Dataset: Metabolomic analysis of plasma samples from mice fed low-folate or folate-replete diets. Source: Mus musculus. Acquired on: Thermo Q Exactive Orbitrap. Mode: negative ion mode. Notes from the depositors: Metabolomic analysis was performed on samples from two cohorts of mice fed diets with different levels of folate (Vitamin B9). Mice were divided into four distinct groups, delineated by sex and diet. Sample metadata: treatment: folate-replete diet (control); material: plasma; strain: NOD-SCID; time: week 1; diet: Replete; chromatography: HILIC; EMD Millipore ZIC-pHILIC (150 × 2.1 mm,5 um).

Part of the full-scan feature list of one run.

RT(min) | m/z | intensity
1.56 | 449.250 | 7.1e4
1.56 | 96.286 | 6.1e4
1.58 | 328.286 | 4.2e5
1.58 | 764.529 | 3.2e5
1.58 | 575.471 | 3.0e5
1.58 | 590.448 | 2.2e5
1.58 | 339.328 | 2.1e5
1.58 | 506.272 | 1.2e5
1.58 | 505.426 | 1.2e5
1.58 | 367.359 | 1.1e5
1.58 | 527.412 | 1.1e5
1.58 | 341.005 | 8.9e4
1.60 | 321.211 | 4.8e5
1.60 | 288.239 | 2.8e5
1.60 | 475.380 | 2.6e5
1.60 | 577.485 | 2.2e5
1.60 | 469.285 | 1.7e5
1.60 | 326.271 | 1.5e5
1.60 | 307.196 | 1.3e5
1.62 | 441.254 | 5.0e5
1.62 | 259.200 | 3.7e5
1.62 | 425.259 | 3.4e5
1.62 | 449.365 | 2.7e5
1.62 | 264.210 | 2.5e5
1.62 | 96.287 | 2.5e5
1.62 | 499.380 | 2.3e5
1.62 | 695.471 | 1.9e5
1.62 | 502.399 | 1.5e5
1.62 | 477.396 | 1.5e5
1.62 | 571.168 | 1.4e5
1.64 | 90.954 | 5.1e5
1.64 | 125.900 | 4.3e5
1.64 | 890.560 | 4.0e5
1.64 | 98.398 | 4.0e5
1.64 | 336.328 | 4.0e5
1.64 | 861.555 | 3.9e5
1.64 | 236.179 | 3.7e5
1.64 | 286.223 | 3.6e5
1.64 | 756.560 | 3.4e5
1.64 | 864.545 | 3.1e5
1.64 | 93.621 | 3.1e5
1.64 | 98.509 | 2.3e5
1.64 | 94.068 | 2.3e5
1.64 | 498.931 | 2.2e5
1.64 | 724.505 | 2.1e5
1.64 | 471.349 | 1.9e5
1.64 | 376.252 | 1.5e5
1.64 | 719.469 | 1.5e5
1.66 | 763.566 | 4.6e5
1.66 | 337.312 | 3.9e5
1.66 | 388.156 | 3.8e5
1.66 | 699.500 | 3.7e5
1.66 | 281.127 | 3.3e5
1.66 | 91.065 | 2.4e5
1.66 | 746.515 | 2.4e5
1.66 | 333.280 | 2.2e5
1.66 | 521.422 | 2.1e5
1.66 | 93.845 | 2.0e5
1.66 | 723.498 | 1.9e5
1.66 | 415.226 | 1.7e5
1.66 | 264.711 | 1.5e5
1.68 | 279.164 | 5.2e5
1.68 | 222.163 | 3.9e5
1.68 | 841.550 | 3.8e5
1.68 | 849.610 | 3.8e5
1.68 | 297.280 | 3.8e5
1.68 | 766.544 | 3.7e5
1.68 | 738.512 | 3.6e5
1.68 | 432.222 | 3.3e5
1.68 | 780.558 | 3.1e5
1.68 | 817.547 | 3.0e5
1.68 | 889.576 | 2.8e5
1.68 | 721.484 | 2.7e5
1.68 | 258.191 | 2.6e5
1.68 | 238.194 | 2.4e5
1.68 | 260.207 | 2.1e5
1.68 | 321.244 | 1.9e5
1.70 | 473.364 | 5.1e5
1.70 | 287.231 | 4.0e5
1.70 | 298.247 | 3.7e5
1.70 | 196.985 | 3.7e5
1.70 | 250.194 | 3.7e5
1.70 | 443.318 | 3.0e5
1.70 | 792.545 | 2.9e5
1.70 | 832.575 | 2.6e5
1.70 | 519.406 | 2.5e5
1.70 | 224.179 | 2.5e5
1.70 | 79.957 | 2.5e5
1.70 | 757.564 | 2.3e5
1.70 | 283.228 | 1.9e5
1.72 | 307.159 | 4.9e5
1.72 | 873.610 | 4.6e5
1.72 | 447.349 | 4.3e5
1.72 | 671.468 | 3.5e5
1.72 | 70.314 | 3.1e5
1.72 | 329.192 | 3.1e5
1.72 | 463.344 | 2.8e5
1.72 | 573.454 | 2.6e5
1.72 | 499.310 | 2.6e5
1.72 | 96.735 | 2.0e5
1.74 | 308.297 | 3.5e5
1.74 | 764.569 | 3.4e5
1.74 | 862.561 | 2.9e5
1.74 | 363.222 | 2.9e5
1.74 | 332.268 | 2.9e5
1.74 | 417.302 | 2.9e5
1.74 | 726.515 | 2.6e5
1.74 | 640.403 | 2.2e5
1.74 | 700.504 | 2.1e5
1.74 | 94.068 | 2.0e5
1.74 | 673.484 | 1.7e5
1.76 | 275.202 | 4.8e5
1.76 | 447.135 | 4.5e5
1.76 | 239.060 | 3.8e5
1.76 | 698.490 | 3.6e5
1.76 | 327.181 | 3.4e5
1.76 | 277.145 | 3.4e5
1.76 | 205.160 | 3.0e5
1.76 | 319.229 | 2.5e5
1.76 | 587.367 | 2.4e5
1.76 | 71.013 | 2.3e5
1.76 | 233.183 | 1.9e5
1.77 | 419.318 | 3.5e5
1.77 | 896.602 | 3.5e5
1.77 | 335.191 | 3.1e5
1.77 | 253.112 | 3.0e5
1.77 | 742.542 | 2.7e5
1.77 | 485.266 | 2.4e5
1.77 | 235.134 | 2.1e5
1.79 | 211.171 | 4.5e5
1.79 | 578.380 | 3.9e5
1.79 | 482.240 | 3.1e5
1.79 | 235.171 | 3.0e5
1.79 | 725.515 | 2.5e5
1.79 | 188.097 | 2.2e5
1.81 | 267.197 | 4.6e5
1.81 | 608.358 | 4.4e5
1.81 | 254.249 | 4.3e5
1.81 | 377.201 | 4.2e5
1.81 | 610.376 | 4.1e5
1.81 | 293.213 | 3.8e5
1.81 | 125.900 | 3.3e5
1.81 | 328.162 | 3.0e5
1.81 | 255.344 | 2.8e5
1.81 | 223.029 | 2.5e5
1.81 | 598.374 | 2.5e5
1.81 | 227.166 | 2.3e5
1.81 | 501.300 | 1.9e5
1.81 | 340.204 | 1.4e5
1.81 | 493.314 | 1.4e5
1.83 | 305.049 | 3.6e5
1.83 | 469.365 | 3.5e5
1.83 | 263.165 | 3.4e5
1.83 | 265.181 | 3.2e5
1.83 | 253.181 | 2.9e5
1.83 | 833.523 | 2.2e5
1.83 | 343.261 | 2.1e5
1.83 | 196.147 | 1.8e5
1.83 | 264.160 | 1.7e5
1.85 | 363.255 | 2.5e5
1.85 | 603.464 | 1.9e5
1.85 | 87.045 | 1.4e5
1.87 | 570.343 | 5.0e5
1.87 | 484.259 | 4.6e5
1.87 | 566.327 | 4.4e5
1.87 | 490.294 | 3.8e5
1.87 | 930.587 | 3.3e5
1.87 | 251.129 | 3.2e5
1.87 | 952.575 | 3.1e5
1.87 | 269.140 | 3.0e5
1.87 | 419.257 | 2.3e5
1.87 | 265.075 | 1.9e5
1.87 | 579.315 | 1.7e5
1.87 | 351.219 | 1.3e5
1.89 | 496.275 | 5.1e5
1.89 | 550.316 | 4.8e5
1.89 | 492.310 | 4.2e5
1.89 | 347.154 | 3.6e5
1.89 | 270.171 | 3.5e5
1.89 | 507.253 | 2.8e5
1.89 | 954.589 | 2.4e5
1.89 | 544.340 | 2.2e5
1.89 | 932.603 | 2.1e5
1.89 | 431.220 | 2.1e5
1.89 | 125.001 | 2.0e5
1.89 | 266.140 | 1.9e5
1.89 | 455.220 | 1.8e5
1.89 | 423.253 | 1.7e5
1.89 | 351.255 | 1.5e5
1.89 | 262.145 | 1.4e5
1.89 | 595.291 | 1.3e5
1.91 | 211.134 | 3.8e5
1.91 | 228.161 | 2.7e5
1.91 | 327.255 | 2.5e5
1.91 | 503.301 | 2.4e5
1.91 | 436.284 | 2.2e5
1.91 | 905.577 | 1.7e5
1.91 | 542.347 | 1.6e5
1.91 | 287.223 | 1.5e5
1.91 | 78.957 | 1.5e5
1.91 | 303.224 | 1.4e5
1.91 | 513.272 | 1.3e5
1.93 | 180.019 | 5.3e5
1.93 | 578.312 | 5.0e5
1.93 | 337.239 | 4.7e5
1.93 | 928.573 | 4.2e5
1.93 | 335.223 | 3.2e5
1.93 | 540.331 | 2.8e5
1.93 | 268.156 | 1.6e5
1.95 | 468.250 | 4.5e5
1.95 | 313.239 | 4.0e5
1.95 | 183.103 | 3.0e5
1.95 | 226.182 | 2.9e5
1.95 | 389.271 | 2.5e5
1.95 | 492.250 | 2.4e5
1.95 | 410.202 | 2.4e5
1.95 | 956.606 | 2.2e5
1.95 | 568.328 | 2.0e5
1.95 | 168.116 | 2.0e5
1.95 | 149.010 | 1.8e5
1.95 | 149.097 | 1.7e5
1.95 | 502.294 | 1.5e5
1.95 | 542.309 | 1.4e5
1.95 | 474.264 | 1.3e5
1.95 | 212.130 | 1.1e5
1.97 | 495.329 | 5.0e5
1.97 | 179.092 | 4.3e5
1.97 | 162.116 | 4.2e5
1.97 | 365.140 | 2.0e5
1.97 | 764.569 | 1.8e5
1.98 | 224.130 | 4.0e5
1.98 | 559.336 | 3.7e5
1.98 | 411.242 | 3.3e5
1.98 | 528.294 | 2.8e5
1.98 | 121.102 | 2.8e5
1.98 | 904.574 | 2.6e5
1.98 | 556.292 | 2.0e5
1.98 | 439.274 | 2.0e5
1.98 | 369.156 | 1.9e5
1.98 | 580.290 | 1.9e5
1.98 | 345.157 | 1.8e5
1.98 | 465.283 | 1.7e5
1.98 | 521.345 | 1.7e5
1.98 | 214.182 | 1.4e5
1.98 | 931.591 | 1.4e5
1.98 | 792.545 | 1.4e5
1.98 | 98.398 | 1.2e5
1.98 | 612.390 | 1.1e5
2.00 | 187.089 | 4.4e5
2.00 | 231.160 | 4.1e5
2.00 | 384.186 | 4.0e5
2.00 | 323.223 | 2.7e5
2.00 | 345.208 | 2.4e5
2.00 | 177.092 | 2.3e5
2.00 | 156.116 | 2.2e5
2.00 | 333.208 | 2.0e5
2.00 | 256.192 | 1.9e5
2.00 | 554.348 | 1.6e5
2.00 | 341.234 | 1.5e5
2.00 | 357.175 | 1.3e5
2.00 | 341.282 | 1.2e5
2.00 | 161.108 | 1.2e5
2.02 | 203.129 | 3.7e5
2.02 | 339.689 | 2.4e5
2.02 | 611.380 | 1.2e5
2.02 | 239.129 | 1.1e5
2.02 | 401.267 | 1.1e5
2.02 | 369.313 | 1.0e5
2.04 | 277.145 | 2.9e5
2.04 | 125.900 | 2.8e5
2.04 | 425.232 | 2.6e5
2.04 | 413.240 | 1.5e5
2.04 | 223.029 | 1.1e5
2.04 | 558.463 | 9.6e4
2.04 | 401.219 | 9.4e4
2.04 | 106.041 | 8.3e4
2.04 | 721.484 | 7.5e4
2.06 | 187.098 | 2.5e5
2.06 | 238.109 | 2.3e5
2.06 | 251.060 | 1.4e5
2.06 | 382.170 | 7.9e4
2.08 | 213.092 | 4.0e5
2.08 | 160.066 | 2.8e5
2.08 | 369.214 | 2.3e5
2.08 | 321.192 | 2.3e5
2.08 | 225.150 | 2.1e5
2.08 | 299.224 | 1.5e5
2.08 | 361.203 | 1.4e5
2.08 | 243.174 | 1.2e5
2.08 | 402.197 | 1.1e5
2.08 | 168.082 | 9.2e4
2.10 | 307.192 | 3.7e5
2.10 | 148.100 | 3.4e5
2.10 | 583.258 | 3.3e5
2.10 | 229.145 | 2.2e5
2.10 | 329.144 | 1.6e5
2.10 | 271.086 | 1.6e5
2.10 | 153.092 | 1.3e5
2.10 | 209.130 | 1.3e5
2.10 | 145.124 | 1.2e5
2.10 | 874.619 | 1.1e5
2.10 | 204.982 | 1.1e5
2.10 | 423.276 | 9.8e4
2.10 | 784.590 | 8.7e4
2.12 | 295.156 | 3.8e5
2.12 | 415.198 | 2.6e5
2.12 | 250.055 | 2.2e5
2.12 | 201.150 | 1.8e5
2.12 | 323.187 | 1.5e5
2.12 | 726.519 | 8.8e4
2.14 | 142.100 | 4.3e5
2.14 | 173.119 | 3.9e5
2.14 | 281.161 | 3.7e5
2.14 | 313.203 | 2.3e5
2.14 | 186.114 | 2.2e5
2.14 | 201.114 | 2.0e5
2.14 | 344.209 | 1.9e5
2.14 | 169.087 | 1.7e5
2.14 | 353.234 | 1.5e5
2.14 | 331.192 | 1.5e5
2.14 | 141.594 | 1.4e5
2.14 | 850.614 | 1.0e5
2.14 | 263.202 | 9.5e4
2.14 | 109.041 | 9.4e4
2.14 | 466.308 | 7.7e4
2.16 | 365.234 | 4.9e5
2.16 | 249.186 | 3.9e5
2.16 | 295.123 | 3.6e5
2.16 | 311.187 | 3.3e5
2.16 | 145.087 | 3.0e5
2.16 | 246.114 | 3.0e5
2.16 | 299.187 | 2.6e5
2.16 | 356.155 | 2.6e5
2.16 | 245.140 | 2.5e5
2.16 | 325.203 | 2.5e5
2.16 | 363.219 | 2.3e5
2.16 | 199.134 | 2.1e5
2.16 | 212.130 | 2.1e5
2.16 | 376.227 | 1.9e5
2.16 | 327.219 | 1.8e5
2.16 | 188.039 | 1.8e5
2.16 | 305.176 | 1.7e5
2.16 | 219.124 | 1.6e5
2.16 | 341.198 | 1.4e5
2.16 | 339.218 | 1.3e5
2.16 | 181.087 | 1.0e5
2.16 | 301.203 | 9.5e4
2.16 | 301.120 | 9.5e4
2.16 | 184.098 | 9.0e4
2.16 | 170.119 | 7.1e4
2.18 | 263.150 | 5.1e5
2.18 | 185.028 | 4.8e5
2.18 | 237.134 | 4.6e5
2.18 | 242.140 | 4.2e5
2.18 | 243.160 | 4.1e5
2.18 | 157.087 | 3.9e5
2.18 | 279.128 | 3.7e5
2.18 | 179.035 | 3.7e5
2.18 | 256.156 | 3.7e5
2.18 | 337.133 | 3.7e5
2.18 | 246.099 | 3.5e5
2.18 | 258.172 | 3.5e5
2.18 | 127.077 | 3.4e5
2.18 | 380.258 | 3.3e5
2.18 | 214.085 | 3.2e5
2.18 | 183.103 | 3.1e5
2.18 | 163.077 | 2.9e5
2.18 | 285.171 | 2.7e5
2.18 | 279.161 | 2.6e5
2.18 | 189.114 | 2.5e5
2.18 | 163.040 | 2.4e5
2.18 | 99.009 | 2.2e5
2.18 | 393.265 | 2.0e5
2.18 | 271.155 | 1.9e5
2.18 | 332.154 | 1.9e5
2.18 | 176.054 | 1.9e5
2.18 | 175.098 | 1.8e5
2.18 | 227.129 | 1.7e5
2.18 | 335.118 | 1.6e5
2.18 | 379.141 | 1.6e5
2.18 | 135.092 | 1.5e5
2.18 | 185.082 | 1.4e5
2.18 | 246.208 | 1.4e5
2.18 | 315.182 | 1.3e5
2.18 | 154.088 | 1.3e5
2.18 | 199.098 | 1.3e5
2.18 | 327.182 | 1.1e5
2.18 | 323.154 | 1.1e5
2.18 | 171.067 | 1.1e5
2.18 | 287.187 | 1.1e5
2.18 | 215.093 | 1.0e5
2.18 | 166.052 | 1.0e5
2.18 | 489.323 | 8.7e4
2.20 | 202.109 | 4.4e5
2.20 | 429.177 | 4.2e5
2.20 | 825.739 | 3.6e5
2.20 | 277.112 | 3.2e5
2.20 | 171.050 | 2.7e5
2.20 | 491.338 | 2.6e5
2.20 | 400.199 | 2.1e5
